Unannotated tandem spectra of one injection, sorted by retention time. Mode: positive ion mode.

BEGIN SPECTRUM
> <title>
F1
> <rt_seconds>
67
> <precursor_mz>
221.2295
| m/e | rel_int |
| ---: | ---: |
| 105.928 | 3752 |
| 111.059 | 7202 |
| 121.095 | 4302 |
| 145.061 | 5610 |
| 159.105 | 6450 |
| 161.147 | 2725 |
| 163.177 | 4822 |
| 173.125 | 5532 |
| 179.084 | 2312 |
| 184.950 | 2349 |
| 189.022 | 2976 |
| 191.116 | 2798 |
| 191.866 | 2156 |
| 193.115 | 5972 |
| 194.178 | 2087 |
| 198.866 | 3687 |
| 201.102 | 4919 |
| 202.988 | 10000 |
END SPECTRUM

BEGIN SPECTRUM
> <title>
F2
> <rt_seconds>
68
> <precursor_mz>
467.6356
| m/e | rel_int |
| ---: | ---: |
| 299.994 | 1523 |
| 327.996 | 859 |
| 329.940 | 3833 |
| 330.976 | 2247 |
| 339.055 | 751 |
| 352.969 | 854 |
| 405.910 | 1048 |
| 421.018 | 986 |
| 422.001 | 1288 |
| 430.968 | 751 |
| 432.926 | 1284 |
| 434.954 | 1040 |
| 440.066 | 928 |
| 441.096 | 745 |
| 447.930 | 1802 |
| 448.976 | 1515 |
| 449.949 | 10000 |
| 451.012 | 3979 |
END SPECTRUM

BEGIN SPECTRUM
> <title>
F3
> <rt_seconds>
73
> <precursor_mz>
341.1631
| m/e | rel_int |
| ---: | ---: |
| 201.022 | 2101 |
| 247.183 | 3296 |
| 250.030 | 2323 |
| 262.969 | 2236 |
| 265.220 | 2581 |
| 267.299 | 2258 |
| 272.052 | 2434 |
| 295.037 | 3162 |
| 297.071 | 3103 |
| 306.072 | 3083 |
| 311.047 | 5742 |
| 312.165 | 2605 |
| 313.058 | 3047 |
| 321.165 | 3220 |
| 322.088 | 10000 |
| 322.942 | 6187 |
| 324.090 | 2072 |
| 329.917 | 3240 |
END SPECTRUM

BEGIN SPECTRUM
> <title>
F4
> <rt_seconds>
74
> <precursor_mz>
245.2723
| m/e | rel_int |
| ---: | ---: |
| 120.059 | 8408 |
| 141.991 | 1918 |
| 169.010 | 7573 |
| 186.126 | 10000 |
| 187.179 | 2062 |
| 189.210 | 1960 |
| 197.061 | 5151 |
| 197.829 | 1296 |
| 198.113 | 1564 |
| 199.052 | 4802 |
| 202.041 | 2114 |
| 202.793 | 1533 |
| 215.258 | 2708 |
| 217.065 | 7305 |
| 225.032 | 8164 |
| 226.010 | 4390 |
| 227.026 | 1338 |
| 228.013 | 1831 |
END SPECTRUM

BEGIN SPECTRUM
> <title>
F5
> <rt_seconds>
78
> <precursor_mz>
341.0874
| m/e | rel_int |
| ---: | ---: |
| 138.959 | 1984 |
| 166.022 | 2284 |
| 247.227 | 2025 |
| 260.978 | 1868 |
| 277.119 | 3406 |
| 283.044 | 1780 |
| 285.271 | 1842 |
| 293.979 | 2666 |
| 295.148 | 2639 |
| 296.027 | 2588 |
| 304.083 | 3611 |
| 309.907 | 2964 |
| 321.189 | 3147 |
| 322.007 | 10000 |
| 322.273 | 1937 |
| 322.986 | 3694 |
| 323.228 | 3503 |
| 324.101 | 4668 |
END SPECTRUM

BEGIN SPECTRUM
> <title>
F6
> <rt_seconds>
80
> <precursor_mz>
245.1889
| m/e | rel_int |
| ---: | ---: |
| 116.959 | 2139 |
| 120.072 | 10000 |
| 169.043 | 3572 |
| 170.990 | 1465 |
| 180.804 | 1615 |
| 186.187 | 9204 |
| 197.079 | 1635 |
| 198.099 | 1826 |
| 199.913 | 2111 |
| 200.227 | 1936 |
| 209.027 | 2053 |
| 215.167 | 2180 |
| 217.060 | 7778 |
| 217.206 | 1604 |
| 225.044 | 6001 |
| 225.970 | 6768 |
| 227.071 | 6382 |
| 232.272 | 1829 |
END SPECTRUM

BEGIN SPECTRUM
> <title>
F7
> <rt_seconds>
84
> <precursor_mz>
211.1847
| m/e | rel_int |
| ---: | ---: |
| 108.990 | 1073 |
| 123.059 | 1661 |
| 127.115 | 800 |
| 129.021 | 1603 |
| 132.053 | 843 |
| 132.997 | 4741 |
| 141.053 | 1143 |
| 149.115 | 1096 |
| 152.076 | 2034 |
| 153.173 | 1006 |
| 166.995 | 1794 |
| 177.117 | 773 |
| 181.056 | 2793 |
| 183.085 | 1021 |
| 191.075 | 10000 |
| 191.927 | 2615 |
| 193.040 | 8306 |
| 200.091 | 1185 |
END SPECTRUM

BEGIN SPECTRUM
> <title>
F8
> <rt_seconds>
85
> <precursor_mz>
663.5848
| m/e | rel_int |
| ---: | ---: |
| 440.133 | 830 |
| 495.244 | 1484 |
| 496.220 | 1948 |
| 551.259 | 9111 |
| 551.663 | 937 |
| 552.286 | 4661 |
| 553.135 | 870 |
| 566.825 | 767 |
| 607.295 | 10000 |
| 607.594 | 1104 |
| 608.378 | 2837 |
| 616.730 | 836 |
| 619.480 | 702 |
| 634.834 | 764 |
| 639.792 | 673 |
| 644.918 | 1102 |
| 645.854 | 1064 |
| 652.711 | 702 |
END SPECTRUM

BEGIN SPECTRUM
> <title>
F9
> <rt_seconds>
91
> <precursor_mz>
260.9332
| m/e | rel_int |
| ---: | ---: |
| 129.071 | 1998 |
| 136.082 | 10000 |
| 141.075 | 3689 |
| 146.967 | 2849 |
| 168.938 | 2382 |
| 181.072 | 1554 |
| 187.073 | 1467 |
| 197.244 | 1479 |
| 214.105 | 2480 |
| 215.084 | 1458 |
| 217.037 | 1597 |
| 217.964 | 1482 |
| 231.992 | 3254 |
| 232.939 | 1421 |
| 241.058 | 4934 |
| 242.094 | 4546 |
| 243.137 | 3645 |
| 244.969 | 1475 |
END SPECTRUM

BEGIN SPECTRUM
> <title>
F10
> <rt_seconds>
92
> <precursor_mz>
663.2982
| m/e | rel_int |
| ---: | ---: |
| 470.000 | 891 |
| 470.964 | 1241 |
| 482.217 | 911 |
| 495.259 | 3481 |
| 496.275 | 2228 |
| 551.296 | 10000 |
| 552.260 | 3623 |
| 588.146 | 911 |
| 598.554 | 831 |
| 600.003 | 824 |
| 605.476 | 1142 |
| 607.251 | 9922 |
| 607.453 | 2649 |
| 608.352 | 2397 |
| 627.037 | 1102 |
| 643.925 | 1780 |
| 644.331 | 924 |
| 644.963 | 848 |
END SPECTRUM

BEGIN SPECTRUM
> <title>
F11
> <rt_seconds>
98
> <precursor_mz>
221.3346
| m/e | rel_int |
| ---: | ---: |
| 109.082 | 2966 |
| 111.073 | 9512 |
| 135.125 | 6787 |
| 140.959 | 1895 |
| 144.940 | 2494 |
| 146.997 | 3423 |
| 159.025 | 2715 |
| 161.029 | 2500 |
| 165.036 | 2947 |
| 171.203 | 4607 |
| 173.055 | 4788 |
| 175.034 | 4905 |
| 177.031 | 5601 |
| 185.062 | 1744 |
| 190.954 | 5493 |
| 193.209 | 2046 |
| 201.003 | 10000 |
| 202.040 | 5903 |
END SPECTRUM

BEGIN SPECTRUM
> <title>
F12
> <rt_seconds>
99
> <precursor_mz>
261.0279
| m/e | rel_int |
| ---: | ---: |
| 128.933 | 2407 |
| 136.085 | 7896 |
| 140.053 | 2432 |
| 140.981 | 2278 |
| 147.069 | 2522 |
| 179.981 | 3760 |
| 186.838 | 2502 |
| 195.016 | 3010 |
| 199.176 | 3127 |
| 214.029 | 4375 |
| 215.015 | 2515 |
| 215.982 | 2764 |
| 230.986 | 3757 |
| 232.066 | 3872 |
| 235.841 | 2448 |
| 241.025 | 10000 |
| 242.038 | 6543 |
| 243.096 | 9082 |
END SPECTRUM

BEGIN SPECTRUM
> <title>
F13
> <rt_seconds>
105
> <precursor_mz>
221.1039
| m/e | rel_int |
| ---: | ---: |
| 109.084 | 2590 |
| 110.997 | 8188 |
| 113.014 | 2026 |
| 120.147 | 2905 |
| 137.075 | 8184 |
| 149.110 | 10000 |
| 157.991 | 4802 |
| 159.114 | 2334 |
| 165.208 | 3401 |
| 173.079 | 2651 |
| 176.929 | 4390 |
| 177.180 | 3730 |
| 178.091 | 2783 |
| 183.146 | 2732 |
| 200.867 | 2678 |
| 202.945 | 3750 |
| 203.111 | 2561 |
| 218.999 | 2900 |
END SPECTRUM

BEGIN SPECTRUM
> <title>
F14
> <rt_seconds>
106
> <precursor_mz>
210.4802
| m/e | rel_int |
| ---: | ---: |
| 117.084 | 10000 |
| 122.048 | 1215 |
| 132.893 | 707 |
| 134.053 | 2576 |
| 139.047 | 831 |
| 148.979 | 6753 |
| 161.053 | 5352 |
| 175.040 | 3762 |
| 176.022 | 3120 |
| 176.927 | 3533 |
| 177.991 | 4543 |
| 179.147 | 5645 |
| 181.114 | 6313 |
| 191.062 | 8682 |
| 194.897 | 4595 |
END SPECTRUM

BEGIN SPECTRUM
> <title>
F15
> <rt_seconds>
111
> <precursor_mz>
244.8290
| m/e | rel_int |
| ---: | ---: |
| 120.068 | 10000 |
| 121.115 | 1724 |
| 163.084 | 2803 |
| 171.058 | 4026 |
| 177.834 | 2223 |
| 197.045 | 5229 |
| 198.051 | 1776 |
| 199.903 | 1373 |
| 200.228 | 2097 |
| 203.180 | 1572 |
| 212.149 | 1586 |
| 214.933 | 1573 |
| 217.066 | 7090 |
| 225.103 | 2006 |
| 226.015 | 2059 |
| 227.103 | 3215 |
| 228.148 | 1193 |
| 232.991 | 1987 |
END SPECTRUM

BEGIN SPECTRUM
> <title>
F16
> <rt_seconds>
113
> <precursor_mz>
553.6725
| m/e | rel_int |
| ---: | ---: |
| 294.956 | 5981 |
| 364.927 | 4868 |
| 400.082 | 3884 |
| 402.026 | 10000 |
| 408.034 | 6279 |
| 423.034 | 5083 |
| 424.987 | 5396 |
| 439.106 | 4619 |
| 447.893 | 4338 |
| 492.047 | 3892 |
| 493.939 | 3333 |
| 507.713 | 3416 |
| 515.932 | 4470 |
| 533.988 | 6187 |
| 534.905 | 5752 |
| 535.434 | 4155 |
| 535.939 | 3293 |
| 536.997 | 6870 |
END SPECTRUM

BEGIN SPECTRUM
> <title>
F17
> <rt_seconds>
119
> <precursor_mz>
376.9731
| m/e | rel_int |
| ---: | ---: |
| 178.998 | 2253 |
| 184.968 | 1432 |
| 195.027 | 793 |
| 215.028 | 10000 |
| 230.991 | 737 |
| 232.975 | 1111 |
| 247.027 | 1827 |
| 251.139 | 1392 |
| 252.164 | 1004 |
| 283.939 | 878 |
| 315.197 | 859 |
| 331.099 | 1066 |
| 346.925 | 911 |
| 349.283 | 824 |
| 357.034 | 2749 |
| 358.039 | 2620 |
| 359.046 | 6963 |
| 360.079 | 2368 |
END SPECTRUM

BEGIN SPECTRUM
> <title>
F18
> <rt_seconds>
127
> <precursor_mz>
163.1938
| m/e | rel_int |
| ---: | ---: |
| 117.135 | 10000 |
| 134.927 | 613 |
| 142.928 | 1454 |
| 144.983 | 955 |
END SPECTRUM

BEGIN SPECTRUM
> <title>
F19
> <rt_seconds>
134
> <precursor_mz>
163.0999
| m/e | rel_int |
| ---: | ---: |
| 142.921 | 1895 |
| 143.959 | 10000 |
| 144.866 | 8823 |
| 145.092 | 5493 |
| 145.897 | 6509 |
END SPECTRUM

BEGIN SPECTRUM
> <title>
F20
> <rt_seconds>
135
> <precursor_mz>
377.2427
| m/e | rel_int |
| ---: | ---: |
| 179.040 | 1448 |
| 184.976 | 4163 |
| 197.173 | 2063 |
| 214.990 | 9136 |
| 246.129 | 1497 |
| 247.016 | 871 |
| 249.084 | 891 |
| 272.923 | 1471 |
| 313.000 | 1273 |
| 320.997 | 876 |
| 322.080 | 1140 |
| 329.964 | 1057 |
| 330.994 | 2081 |
| 332.107 | 1055 |
| 357.924 | 1277 |
| 358.113 | 1471 |
| 359.030 | 10000 |
| 360.037 | 2915 |
END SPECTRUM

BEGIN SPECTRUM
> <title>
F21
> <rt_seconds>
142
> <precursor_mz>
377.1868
| m/e | rel_int |
| ---: | ---: |
| 185.008 | 2302 |
| 215.028 | 10000 |
| 235.034 | 2477 |
| 251.121 | 2482 |
| 272.098 | 2368 |
| 315.934 | 2947 |
| 317.025 | 2527 |
| 322.027 | 2480 |
| 330.056 | 2590 |
| 331.136 | 3604 |
| 332.010 | 2986 |
| 340.045 | 2646 |
| 348.062 | 3838 |
| 348.997 | 7622 |
| 349.941 | 2791 |
| 358.041 | 5078 |
| 359.000 | 9829 |
| 359.998 | 3081 |
END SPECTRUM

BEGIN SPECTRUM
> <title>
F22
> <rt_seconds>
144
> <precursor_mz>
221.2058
| m/e | rel_int |
| ---: | ---: |
| 111.058 | 2198 |
| 118.084 | 1302 |
| 135.019 | 4302 |
| 139.088 | 1232 |
| 158.928 | 2695 |
| 160.897 | 1893 |
| 161.122 | 1997 |
| 163.088 | 3320 |
| 173.147 | 2128 |
| 179.897 | 2104 |
| 183.217 | 1505 |
| 185.069 | 1702 |
| 191.026 | 10000 |
| 200.989 | 4128 |
| 201.829 | 2285 |
| 202.050 | 1384 |
| 202.247 | 1586 |
| 203.164 | 5791 |
END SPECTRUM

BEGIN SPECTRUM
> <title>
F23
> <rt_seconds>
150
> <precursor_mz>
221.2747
| m/e | rel_int |
| ---: | ---: |
| 111.025 | 5781 |
| 115.116 | 1428 |
| 121.116 | 2253 |
| 122.053 | 1990 |
| 145.897 | 5181 |
| 156.990 | 2272 |
| 159.083 | 1772 |
| 160.957 | 8882 |
| 165.147 | 2357 |
| 169.082 | 4941 |
| 175.866 | 2139 |
| 177.147 | 2573 |
| 183.178 | 1533 |
| 192.960 | 1714 |
| 201.241 | 4963 |
| 202.012 | 3916 |
| 203.013 | 10000 |
| 203.197 | 4639 |
END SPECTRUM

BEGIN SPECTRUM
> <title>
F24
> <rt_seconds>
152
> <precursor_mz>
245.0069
| m/e | rel_int |
| ---: | ---: |
| 120.075 | 5190 |
| 137.991 | 1194 |
| 162.094 | 1487 |
| 169.178 | 1138 |
| 171.084 | 1616 |
| 186.234 | 5742 |
| 187.959 | 804 |
| 195.022 | 1312 |
| 197.077 | 2013 |
| 201.127 | 1653 |
| 203.015 | 6465 |
| 215.042 | 1825 |
| 216.990 | 1812 |
| 225.025 | 10000 |
| 226.005 | 2981 |
| 227.008 | 2020 |
| 227.977 | 2610 |
| 230.053 | 1252 |
END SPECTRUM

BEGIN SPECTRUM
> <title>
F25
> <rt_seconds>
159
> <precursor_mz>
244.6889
| m/e | rel_int |
| ---: | ---: |
| 120.102 | 5356 |
| 125.083 | 1893 |
| 152.959 | 1359 |
| 186.203 | 8687 |
| 187.152 | 2373 |
| 197.014 | 1093 |
| 199.209 | 1522 |
| 201.016 | 1509 |
| 203.003 | 1246 |
| 207.022 | 2286 |
| 211.117 | 1881 |
| 212.272 | 2026 |
| 217.107 | 2073 |
| 218.991 | 1318 |
| 225.029 | 10000 |
| 225.137 | 2200 |
| 225.989 | 4250 |
| 227.077 | 4822 |
END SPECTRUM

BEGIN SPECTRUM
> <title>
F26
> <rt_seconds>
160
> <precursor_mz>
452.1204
| m/e | rel_int |
| ---: | ---: |
| 294.095 | 1637 |
| 308.008 | 1561 |
| 319.888 | 1989 |
| 323.029 | 2112 |
| 358.400 | 1582 |
| 371.941 | 1544 |
| 390.102 | 2488 |
| 394.011 | 2180 |
| 405.043 | 2284 |
| 407.095 | 1698 |
| 407.999 | 1650 |
| 418.056 | 1449 |
| 419.112 | 1490 |
| 423.972 | 2217 |
| 432.979 | 3687 |
| 433.923 | 4209 |
| 434.160 | 3630 |
| 435.010 | 10000 |
END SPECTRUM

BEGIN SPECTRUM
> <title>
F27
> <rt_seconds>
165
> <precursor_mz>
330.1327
| m/e | rel_int |
| ---: | ---: |
| 134.052 | 3479 |
| 152.046 | 10000 |
| 153.804 | 793 |
| 162.033 | 838 |
| 165.073 | 864 |
| 179.028 | 832 |
| 201.084 | 804 |
| 214.963 | 966 |
| 230.869 | 930 |
| 237.214 | 1205 |
| 282.209 | 907 |
| 284.139 | 910 |
| 293.954 | 819 |
| 309.952 | 1553 |
| 311.070 | 5796 |
| 312.090 | 8052 |
| 313.028 | 4089 |
| 313.248 | 3118 |
END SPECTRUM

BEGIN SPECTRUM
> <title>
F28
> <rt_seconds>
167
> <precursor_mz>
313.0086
| m/e | rel_int |
| ---: | ---: |
| 133.077 | 1637 |
| 137.010 | 4785 |
| 145.150 | 1528 |
| 161.993 | 2769 |
| 170.999 | 2092 |
| 177.075 | 4382 |
| 187.961 | 2832 |
| 192.194 | 2305 |
| 253.006 | 2607 |
| 255.043 | 1465 |
| 267.086 | 2668 |
| 269.071 | 2257 |
| 276.089 | 2874 |
| 289.147 | 1959 |
| 292.998 | 10000 |
| 293.988 | 4905 |
| 295.121 | 5869 |
| 302.234 | 1711 |
END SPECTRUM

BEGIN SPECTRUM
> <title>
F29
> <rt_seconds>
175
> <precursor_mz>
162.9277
| m/e | rel_int |
| ---: | ---: |
| 107.144 | 4243 |
| 117.157 | 10000 |
| 118.958 | 1111 |
| 143.959 | 2214 |
END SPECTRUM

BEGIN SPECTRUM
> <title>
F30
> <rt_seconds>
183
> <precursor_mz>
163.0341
| m/e | rel_int |
| ---: | ---: |
| 116.772 | 2307 |
| 117.081 | 10000 |
| 145.147 | 2168 |
| 153.055 | 6694 |
END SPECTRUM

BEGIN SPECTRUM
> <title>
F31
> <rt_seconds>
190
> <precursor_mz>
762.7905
| m/e | rel_int |
| ---: | ---: |
| 523.016 | 2084 |
| 523.905 | 4456 |
| 557.094 | 2637 |
| 557.872 | 3052 |
| 559.959 | 2416 |
| 662.964 | 2461 |
| 681.954 | 2515 |
| 702.091 | 2113 |
| 703.834 | 2482 |
| 717.091 | 2233 |
| 725.021 | 3958 |
| 726.012 | 2839 |
| 726.831 | 2200 |
| 743.060 | 5620 |
| 743.971 | 10000 |
| 744.688 | 2406 |
| 744.928 | 2927 |
| 745.798 | 2115 |
END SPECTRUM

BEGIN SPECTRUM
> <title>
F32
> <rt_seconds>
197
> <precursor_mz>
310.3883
| m/e | rel_int |
| ---: | ---: |
| 166.930 | 161 |
| 182.002 | 152 |
| 236.049 | 288 |
| 245.080 | 154 |
| 263.121 | 389 |
| 264.061 | 4934 |
| 265.030 | 858 |
| 265.161 | 178 |
| 273.106 | 157 |
| 273.995 | 10000 |
| 275.060 | 2228 |
| 281.085 | 189 |
| 282.192 | 247 |
| 285.686 | 163 |
| 291.045 | 1415 |
| 292.051 | 415 |
| 293.032 | 282 |
| 306.053 | 181 |
END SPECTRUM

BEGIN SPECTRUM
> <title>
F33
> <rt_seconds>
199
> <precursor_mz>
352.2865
| m/e | rel_int |
| ---: | ---: |
| 177.008 | 1466 |
| 207.942 | 1396 |
| 215.018 | 3528 |
| 220.028 | 4702 |
| 234.994 | 1536 |
| 235.995 | 1823 |
| 284.969 | 4192 |
| 292.005 | 2700 |
| 304.898 | 1572 |
| 307.135 | 1406 |
| 307.836 | 1730 |
| 311.035 | 1368 |
| 322.940 | 4639 |
| 323.128 | 1764 |
| 324.041 | 2095 |
| 333.026 | 10000 |
| 334.057 | 6719 |
| 335.037 | 6016 |
END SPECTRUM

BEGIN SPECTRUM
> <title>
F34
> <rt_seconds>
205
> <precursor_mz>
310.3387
| m/e | rel_int |
| ---: | ---: |
| 104.022 | 1700 |
| 147.007 | 5254 |
| 215.039 | 1710 |
| 219.023 | 3591 |
| 246.052 | 1853 |
| 248.087 | 2054 |
| 250.148 | 1750 |
| 256.967 | 1980 |
| 264.011 | 2961 |
| 265.098 | 2407 |
| 273.059 | 3296 |
| 274.024 | 8877 |
| 275.026 | 1622 |
| 281.017 | 1621 |
| 290.972 | 5879 |
| 291.121 | 3428 |
| 292.043 | 10000 |
| 293.078 | 4868 |
END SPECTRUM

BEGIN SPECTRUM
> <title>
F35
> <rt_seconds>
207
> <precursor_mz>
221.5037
| m/e | rel_int |
| ---: | ---: |
| 110.053 | 1307 |
| 111.089 | 5991 |
| 121.115 | 2346 |
| 144.990 | 1068 |
| 153.053 | 2076 |
| 160.026 | 2390 |
| 162.897 | 1153 |
| 172.990 | 703 |
| 175.037 | 1962 |
| 178.150 | 4697 |
| 178.974 | 2009 |
| 184.991 | 814 |
| 192.018 | 1388 |
| 193.896 | 986 |
| 199.021 | 790 |
| 199.897 | 795 |
| 202.047 | 7056 |
| 204.050 | 10000 |
END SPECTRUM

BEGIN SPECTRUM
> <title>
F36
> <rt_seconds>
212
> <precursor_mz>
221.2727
| m/e | rel_int |
| ---: | ---: |
| 101.053 | 1490 |
| 109.053 | 4480 |
| 110.995 | 2285 |
| 119.993 | 1561 |
| 130.959 | 1257 |
| 160.022 | 1837 |
| 164.866 | 3215 |
| 173.049 | 2136 |
| 174.913 | 1890 |
| 175.969 | 1236 |
| 179.928 | 2673 |
| 191.113 | 4207 |
| 192.950 | 3293 |
| 201.074 | 10000 |
| 201.935 | 1458 |
| 202.169 | 3235 |
| 202.872 | 1122 |
| 203.963 | 3054 |
END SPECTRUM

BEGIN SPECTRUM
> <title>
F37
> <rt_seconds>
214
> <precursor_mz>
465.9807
| m/e | rel_int |
| ---: | ---: |
| 213.977 | 2372 |
| 272.985 | 1572 |
| 275.066 | 2583 |
| 322.080 | 1810 |
| 378.021 | 2488 |
| 404.038 | 4119 |
| 405.085 | 2010 |
| 407.949 | 2000 |
| 419.043 | 1852 |
| 420.043 | 1936 |
| 420.940 | 3008 |
| 423.041 | 1664 |
| 436.114 | 2457 |
| 446.067 | 6846 |
| 447.074 | 6606 |
| 448.078 | 10000 |
| 449.086 | 7554 |
| 449.993 | 2690 |
END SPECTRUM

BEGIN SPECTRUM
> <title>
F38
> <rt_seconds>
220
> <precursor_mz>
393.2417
| m/e | rel_int |
| ---: | ---: |
| 204.060 | 331 |
| 216.049 | 3757 |
| 217.046 | 428 |
| 300.073 | 10000 |
| 301.049 | 1792 |
| 315.034 | 370 |
| 333.120 | 1007 |
| 334.144 | 168 |
| 343.061 | 517 |
| 344.080 | 301 |
| 349.060 | 158 |
| 361.091 | 2283 |
| 362.054 | 508 |
| 365.013 | 188 |
| 374.043 | 556 |
| 375.048 | 3987 |
| 376.057 | 737 |
| 377.077 | 192 |
END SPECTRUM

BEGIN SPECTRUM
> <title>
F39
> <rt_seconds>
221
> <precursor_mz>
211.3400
| m/e | rel_int |
| ---: | ---: |
| 133.067 | 1783 |
| 135.115 | 1251 |
| 136.114 | 4744 |
| 138.184 | 3767 |
| 149.128 | 4182 |
| 150.010 | 2207 |
| 151.053 | 903 |
| 155.178 | 1122 |
| 159.027 | 1615 |
| 160.928 | 985 |
| 167.014 | 3167 |
| 181.053 | 1294 |
| 183.113 | 4546 |
| 191.069 | 10000 |
| 191.991 | 8438 |
| 193.036 | 2488 |
| 193.947 | 853 |
| 195.084 | 1891 |
END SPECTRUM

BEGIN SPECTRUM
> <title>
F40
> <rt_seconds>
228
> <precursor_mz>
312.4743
| m/e | rel_int |
| ---: | ---: |
| 117.077 | 613 |
| 138.097 | 131 |
| 145.068 | 7026 |
| 146.029 | 595 |
| 175.048 | 381 |
| 176.111 | 372 |
| 177.051 | 10000 |
| 178.052 | 921 |
| 188.024 | 5918 |
| 189.030 | 616 |
| 192.043 | 105 |
| 206.009 | 187 |
| 253.003 | 123 |
| 267.049 | 114 |
| 293.084 | 162 |
| 294.042 | 173 |
| 294.958 | 211 |
END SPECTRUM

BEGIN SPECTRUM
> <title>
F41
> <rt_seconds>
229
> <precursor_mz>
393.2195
| m/e | rel_int |
| ---: | ---: |
| 248.963 | 1277 |
| 260.000 | 1183 |
| 269.097 | 908 |
| 279.028 | 958 |
| 299.991 | 1454 |
| 300.150 | 965 |
| 301.084 | 1405 |
| 304.008 | 1705 |
| 330.037 | 1179 |
| 338.938 | 1306 |
| 346.019 | 883 |
| 347.986 | 1331 |
| 349.967 | 1542 |
| 356.072 | 1192 |
| 357.057 | 1423 |
| 374.128 | 7988 |
| 375.109 | 10000 |
| 376.091 | 4739 |
END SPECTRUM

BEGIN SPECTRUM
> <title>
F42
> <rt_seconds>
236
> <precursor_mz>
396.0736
| m/e | rel_int |
| ---: | ---: |
| 203.975 | 2742 |
| 204.962 | 361 |
| 222.021 | 1059 |
| 349.091 | 134 |
| 350.020 | 10000 |
| 350.988 | 1812 |
| 351.994 | 457 |
| 358.078 | 187 |
| 360.000 | 103 |
| 376.090 | 222 |
| 377.061 | 424 |
| 378.036 | 918 |
| 379.094 | 306 |
END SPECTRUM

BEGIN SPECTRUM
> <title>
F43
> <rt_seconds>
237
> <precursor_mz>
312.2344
| m/e | rel_int |
| ---: | ---: |
| 117.075 | 942 |
| 145.034 | 7720 |
| 176.034 | 791 |
| 177.030 | 10000 |
| 178.069 | 498 |
| 188.034 | 7939 |
| 193.108 | 505 |
| 225.036 | 487 |
| 251.070 | 729 |
| 266.006 | 1063 |
| 274.044 | 622 |
| 281.983 | 867 |
| 283.127 | 714 |
| 292.077 | 1376 |
| 293.102 | 2847 |
| 294.001 | 1873 |
| 295.114 | 1174 |
| 310.217 | 565 |
END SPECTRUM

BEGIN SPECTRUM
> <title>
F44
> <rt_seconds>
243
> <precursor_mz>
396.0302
| m/e | rel_int |
| ---: | ---: |
| 178.060 | 156 |
| 187.994 | 397 |
| 204.011 | 1914 |
| 205.027 | 182 |
| 221.984 | 10000 |
| 222.980 | 1044 |
| 223.985 | 246 |
| 263.994 | 677 |
| 349.207 | 117 |
| 350.064 | 1398 |
| 351.056 | 478 |
| 352.028 | 150 |
| 360.010 | 159 |
| 376.088 | 746 |
| 377.005 | 528 |
| 378.056 | 1376 |
| 379.025 | 493 |
| 379.967 | 107 |
END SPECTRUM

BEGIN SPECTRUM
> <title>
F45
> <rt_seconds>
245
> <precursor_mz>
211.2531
| m/e | rel_int |
| ---: | ---: |
| 121.126 | 537 |
| 137.141 | 558 |
| 149.083 | 889 |
| 160.991 | 2429 |
| 162.111 | 560 |
| 163.050 | 10000 |
| 164.059 | 772 |
| 166.076 | 4009 |
| 167.061 | 7314 |
| 168.016 | 848 |
| 175.101 | 1509 |
| 177.035 | 693 |
| 191.055 | 7329 |
| 191.991 | 1263 |
| 192.221 | 529 |
| 193.077 | 1936 |
| 193.928 | 547 |
| 197.084 | 1178 |
END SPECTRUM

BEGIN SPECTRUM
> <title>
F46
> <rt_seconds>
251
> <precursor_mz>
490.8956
| m/e | rel_int |
| ---: | ---: |
| 213.044 | 103 |
| 255.031 | 4749 |
| 256.076 | 854 |
| 257.045 | 10000 |
| 258.016 | 1134 |
| 359.038 | 117 |
| 447.072 | 184 |
| 471.020 | 191 |
| 472.072 | 271 |
| 473.110 | 124 |
| 474.097 | 107 |
END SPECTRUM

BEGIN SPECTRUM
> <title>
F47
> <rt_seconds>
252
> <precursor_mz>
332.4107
| m/e | rel_int |
| ---: | ---: |
| 148.043 | 758 |
| 216.050 | 10000 |
| 217.061 | 1677 |
| 272.113 | 313 |
| 273.060 | 673 |
| 277.341 | 287 |
| 285.006 | 477 |
| 286.025 | 380 |
| 289.004 | 476 |
| 295.019 | 371 |
| 296.078 | 511 |
| 297.068 | 378 |
| 297.981 | 310 |
| 313.137 | 1726 |
| 313.993 | 793 |
| 314.192 | 341 |
| 315.031 | 801 |
| 316.101 | 283 |
END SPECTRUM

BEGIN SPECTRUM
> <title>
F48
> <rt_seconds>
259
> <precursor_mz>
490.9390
| m/e | rel_int |
| ---: | ---: |
| 255.028 | 8101 |
| 257.022 | 6191 |
| 312.054 | 2167 |
| 319.010 | 2603 |
| 328.068 | 2155 |
| 429.114 | 2200 |
| 432.039 | 2007 |
| 443.005 | 2400 |
| 444.027 | 2029 |
| 445.100 | 3833 |
| 454.055 | 2603 |
| 455.074 | 2327 |
| 462.052 | 1946 |
| 471.080 | 7158 |
| 472.024 | 6714 |
| 473.088 | 9321 |
| 474.061 | 10000 |
| 474.928 | 2175 |
END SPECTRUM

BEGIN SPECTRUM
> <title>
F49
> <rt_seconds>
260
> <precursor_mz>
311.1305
| m/e | rel_int |
| ---: | ---: |
| 145.057 | 1765 |
| 177.043 | 10000 |
| 188.035 | 272 |
| 196.965 | 244 |
| 215.027 | 307 |
| 223.002 | 245 |
| 233.043 | 492 |
| 247.010 | 289 |
| 262.983 | 293 |
| 264.019 | 398 |
| 264.971 | 5918 |
| 265.955 | 388 |
| 279.080 | 246 |
| 290.993 | 807 |
| 292.028 | 869 |
| 292.947 | 2791 |
| 294.015 | 637 |
| 294.167 | 265 |
END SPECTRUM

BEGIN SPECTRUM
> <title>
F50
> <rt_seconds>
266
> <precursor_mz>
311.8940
| m/e | rel_int |
| ---: | ---: |
| 126.062 | 336 |
| 145.065 | 2219 |
| 166.098 | 165 |
| 177.034 | 10000 |
| 178.046 | 550 |
| 187.995 | 442 |
| 192.011 | 312 |
| 217.103 | 197 |
| 233.966 | 170 |
| 252.983 | 281 |
| 264.065 | 579 |
| 264.973 | 546 |
| 266.013 | 226 |
| 267.015 | 282 |
| 292.146 | 627 |
| 293.049 | 1235 |
| 293.991 | 265 |
| 295.003 | 480 |
END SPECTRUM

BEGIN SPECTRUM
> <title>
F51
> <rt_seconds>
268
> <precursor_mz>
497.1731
| m/e | rel_int |
| ---: | ---: |
| 163.128 | 458 |
| 287.045 | 590 |
| 304.037 | 703 |
| 305.011 | 10000 |
| 305.966 | 903 |
| 366.046 | 436 |
| 398.050 | 386 |
| 437.011 | 469 |
| 438.126 | 450 |
| 453.053 | 383 |
| 459.984 | 418 |
| 461.181 | 444 |
| 462.068 | 610 |
| 468.127 | 373 |
| 478.073 | 2812 |
| 479.034 | 2063 |
| 480.040 | 1969 |
| 481.047 | 1191 |
END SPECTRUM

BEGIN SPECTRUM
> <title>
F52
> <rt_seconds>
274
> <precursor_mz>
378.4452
| m/e | rel_int |
| ---: | ---: |
| 171.952 | 949 |
| 207.974 | 1042 |
| 218.011 | 839 |
| 234.987 | 1030 |
| 248.049 | 489 |
| 290.136 | 423 |
| 317.104 | 421 |
| 322.052 | 572 |
| 331.056 | 581 |
| 333.083 | 433 |
| 334.108 | 10000 |
| 335.119 | 2625 |
| 346.981 | 400 |
| 350.108 | 807 |
| 359.074 | 611 |
| 360.028 | 922 |
| 361.075 | 2883 |
| 362.101 | 492 |
END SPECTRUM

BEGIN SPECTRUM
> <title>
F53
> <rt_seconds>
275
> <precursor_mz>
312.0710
| m/e | rel_int |
| ---: | ---: |
| 120.124 | 1466 |
| 145.001 | 3872 |
| 149.954 | 2025 |
| 177.018 | 9731 |
| 223.013 | 1436 |
| 252.043 | 1498 |
| 264.062 | 3091 |
| 265.108 | 4558 |
| 266.056 | 1713 |
| 274.034 | 3406 |
| 281.158 | 1482 |
| 282.028 | 1428 |
| 283.057 | 1981 |
| 292.048 | 10000 |
| 293.077 | 7866 |
| 294.036 | 6851 |
| 295.019 | 2318 |
| 296.079 | 1829 |
END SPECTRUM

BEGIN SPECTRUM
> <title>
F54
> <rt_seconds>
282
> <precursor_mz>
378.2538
| m/e | rel_int |
| ---: | ---: |
| 243.062 | 1534 |
| 244.055 | 1395 |
| 245.066 | 1805 |
| 256.100 | 1847 |
| 257.067 | 10000 |
| 258.095 | 2196 |
| 263.129 | 1396 |
| 269.235 | 1143 |
| 289.070 | 1164 |
| 330.946 | 1227 |
| 332.071 | 2549 |
| 333.105 | 2063 |
| 335.081 | 2072 |
| 341.124 | 1313 |
| 358.109 | 1508 |
| 359.040 | 8223 |
| 360.044 | 9150 |
| 361.127 | 3223 |
END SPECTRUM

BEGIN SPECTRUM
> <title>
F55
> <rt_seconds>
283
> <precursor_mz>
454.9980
| m/e | rel_int |
| ---: | ---: |
| 263.036 | 1584 |
| 293.037 | 1930 |
| 379.054 | 1613 |
| 394.986 | 2449 |
| 396.092 | 2255 |
| 406.999 | 1858 |
| 408.061 | 3049 |
| 409.055 | 2664 |
| 411.035 | 1599 |
| 419.111 | 1962 |
| 420.039 | 1661 |
| 425.038 | 2435 |
| 426.089 | 1781 |
| 435.114 | 6738 |
| 436.050 | 8452 |
| 437.148 | 8145 |
| 438.031 | 10000 |
| 439.068 | 3726 |
END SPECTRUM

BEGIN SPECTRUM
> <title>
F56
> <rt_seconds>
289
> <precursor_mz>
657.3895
| m/e | rel_int |
| ---: | ---: |
| 486.106 | 1097 |
| 487.111 | 605 |
| 504.110 | 900 |
| 505.118 | 245 |
| 621.154 | 1298 |
| 622.082 | 1039 |
| 622.271 | 122 |
| 639.160 | 10000 |
| 640.091 | 3611 |
| 641.099 | 200 |
END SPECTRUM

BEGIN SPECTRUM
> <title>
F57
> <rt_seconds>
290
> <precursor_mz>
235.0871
| m/e | rel_int |
| ---: | ---: |
| 139.015 | 2485 |
| 141.049 | 2866 |
| 147.040 | 547 |
| 148.991 | 476 |
| 166.106 | 424 |
| 167.835 | 341 |
| 172.996 | 356 |
| 175.075 | 583 |
| 177.145 | 388 |
| 187.098 | 529 |
| 189.049 | 7847 |
| 190.084 | 423 |
| 191.024 | 10000 |
| 191.966 | 387 |
| 199.133 | 895 |
| 204.997 | 336 |
| 215.038 | 682 |
| 217.051 | 2883 |
END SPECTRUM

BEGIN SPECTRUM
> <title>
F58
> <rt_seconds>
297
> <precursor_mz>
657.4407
| m/e | rel_int |
| ---: | ---: |
| 464.122 | 152 |
| 486.112 | 518 |
| 487.072 | 369 |
| 503.191 | 157 |
| 504.075 | 593 |
| 505.055 | 179 |
| 522.111 | 237 |
| 615.081 | 175 |
| 619.937 | 180 |
| 621.122 | 1749 |
| 622.131 | 1252 |
| 623.055 | 172 |
| 626.007 | 202 |
| 637.838 | 150 |
| 638.115 | 416 |
| 639.114 | 10000 |
| 640.095 | 3428 |
| 641.122 | 340 |
END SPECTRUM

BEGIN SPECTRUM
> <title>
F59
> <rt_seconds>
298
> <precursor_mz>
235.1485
| m/e | rel_int |
| ---: | ---: |
| 115.100 | 1321 |
| 131.128 | 1753 |
| 141.064 | 1328 |
| 145.026 | 2375 |
| 151.026 | 1334 |
| 159.076 | 1268 |
| 163.113 | 1781 |
| 173.024 | 3191 |
| 175.148 | 2084 |
| 177.041 | 3501 |
| 187.087 | 1982 |
| 189.056 | 4814 |
| 190.978 | 3745 |
| 199.018 | 4138 |
| 204.984 | 1837 |
| 215.030 | 10000 |
| 216.091 | 3264 |
| 217.024 | 4402 |
END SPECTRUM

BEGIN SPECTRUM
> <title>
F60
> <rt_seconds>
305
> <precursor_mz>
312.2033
| m/e | rel_int |
| ---: | ---: |
| 145.024 | 1699 |
| 177.032 | 5845 |
| 188.038 | 1205 |
| 249.103 | 3311 |
| 250.107 | 1350 |
| 251.045 | 1993 |
| 264.073 | 1284 |
| 264.949 | 1321 |
| 275.027 | 999 |
| 279.080 | 1532 |
| 280.041 | 1110 |
| 282.066 | 952 |
| 283.095 | 1366 |
| 284.026 | 997 |
| 292.057 | 4548 |
| 293.085 | 10000 |
| 294.035 | 2325 |
| 295.033 | 2102 |
END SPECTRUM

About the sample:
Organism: Fungi
Acquired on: amaZon X
Preparation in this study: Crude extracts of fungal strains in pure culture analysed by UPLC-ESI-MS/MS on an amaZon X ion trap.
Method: UPLC-ESI-MS/MS, amaZon X
Setting: root endosphere isolate
Material: crude extract of pure fungal culture
Project: Metabolomics-based chemotaxonomy of root endophytic fungi - UPLC-ESI-MS/MS dataset
Keywords: Endophytes, Fungi
